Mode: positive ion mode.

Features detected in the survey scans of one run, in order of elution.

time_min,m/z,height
10.05,461.257,1.2e1
10.06,460.246,4.4e1
10.06,415.189,4.3e1
10.06,139.989,3.0e1
10.06,258.880,7.8e0
10.07,141.965,4.3e1
10.07,446.237,3.5e1
10.07,493.263,9.2e0
10.08,186.953,3.6e1
10.11,318.285,3.5e1
10.11,165.980,9.3e0
10.11,319.293,8.1e0
10.11,145.955,7.8e0
10.11,154.987,2.3e1
10.11,153.989,9.1e0
10.12,113.019,8.1e0
10.13,158.009,2.7e1
10.13,141.002,1.3e1
10.13,112.965,1.3e1
10.14,128.956,4.3e1
10.15,318.289,2.3e1
10.15,144.987,1.0e1
10.15,143.050,7.1e0
10.16,135.124,1.3e1
10.16,137.991,7.2e0
10.16,112.517,1.1e1
10.16,101.071,7.1e0
10.17,297.230,1.2e1
10.19,115.968,2.7e1
10.19,111.125,1.0e1
10.20,145.925,7.1e0
10.22,139.993,3.3e1
10.22,493.250,8.1e0
10.23,130.013,2.5e1
10.24,241.877,1.3e1
10.25,113.023,1.2e1
10.26,346.280,5.2e1
10.27,135.121,2.3e1
10.27,382.234,1.5e1
10.27,125.967,1.0e1
10.28,390.299,3.7e1
10.29,367.133,4.8e1
10.29,360.299,3.6e1
10.29,335.246,2.7e1
10.29,366.134,2.4e1
10.30,730.235,5.6e1
10.30,569.211,1.4e1
10.30,117.964,1.1e1
10.30,417.211,8.1e0
10.30,368.630,7.2e0
10.30,661.299,7.1e0
10.31,360.290,2.8e1
10.31,728.231,7.1e0
10.32,337.221,5.7e1
10.33,368.128,1.7e1
10.34,141.967,4.1e1
10.34,354.259,2.6e1
10.35,130.969,3.5e1
10.35,130.011,1.7e1
10.35,112.520,1.2e1
10.36,659.311,2.7e1
10.36,474.233,9.1e0
10.37,695.375,2.3e1
10.38,390.304,4.3e1
10.38,367.132,3.3e1
10.38,151.099,1.1e1
10.38,404.313,3.2e1
10.38,184.984,2.5e1
10.38,376.288,1.8e1
10.38,111.990,1.2e1
10.39,111.524,2.6e1
10.39,101.013,7.3e0
10.39,169.975,7.1e0
10.40,429.191,8.1e0
10.41,110.021,3.1e1
10.41,115.971,2.1e1
10.41,102.018,1.6e1
10.43,158.004,3.0e1
10.44,130.971,3.5e1
10.44,186.964,3.4e1
10.44,100.018,1.0e1
10.44,117.965,9.1e0
10.45,141.963,4.8e1
10.45,169.980,1.1e1
10.47,492.238,1.5e1
10.48,452.223,7.1e0
10.51,184.983,2.2e1
10.52,492.247,1.1e1
10.54,115.969,2.1e1
10.55,128.953,3.8e1
10.55,141.001,1.2e1
10.55,100.020,8.1e0
10.56,515.289,3.7e1
10.56,705.280,3.3e1
10.56,715.297,1.2e1
10.57,335.246,5.7e1
10.57,365.629,9.1e0
10.57,593.192,8.1e0
10.58,659.322,2.6e1
10.58,139.993,2.5e1
